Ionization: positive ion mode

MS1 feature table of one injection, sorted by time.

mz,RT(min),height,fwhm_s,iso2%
474.083,4.71,1.0e1,4,-
445.099,4.72,2.7e1,4,-
595.155,4.73,4.5e1,3,-
595.142,4.74,5.7e1,7,-
479.110,4.76,5.5e1,3,-
128.949,4.77,5.0e1,44,-
577.131,4.77,4.5e1,3,-
115.961,4.77,1.3e1,7,-
112.014,4.78,1.9e1,19,-
699.374,4.78,1.6e1,4,-
112.955,4.78,1.5e1,6,-
111.981,4.78,1.5e1,4,-
102.011,4.79,1.2e1,5,-
411.192,4.79,1.1e1,3,-
100.505,4.79,1.1e1,16,-
110.013,4.80,1.5e1,6,-
855.108,4.84,2.7e1,3,-
145.922,4.84,1.0e1,3,-
286.537,4.85,1.6e1,3,-
195.060,4.85,1.0e1,5,-
209.147,4.85,2.6e1,3,-
495.138,4.86,5.5e1,4,-
571.051,4.86,3.1e1,4,-
1263.312,4.87,4.9e1,3,-
177.049,4.87,3.7e1,9,-
1301.238,4.87,3.7e1,3,-
330.061,4.87,1.6e1,3,-
770.682,4.88,1.3e1,5,-
824.103,4.89,5.7e1,4,-
648.072,4.89,1.8e1,4,-
364.218,4.90,5.6e1,4,-
506.118,4.90,1.1e1,5,-
385.126,4.92,2.6e1,3,-
141.954,4.93,2.9e1,6,-
515.138,4.95,6.0e1,4,-
389.133,4.95,1.7e1,3,-
154.993,4.96,1.1e1,4,-
495.114,4.96,2.3e1,3,-
115.959,4.97,1.4e1,4,-
182.186,4.98,5.8e1,5,-
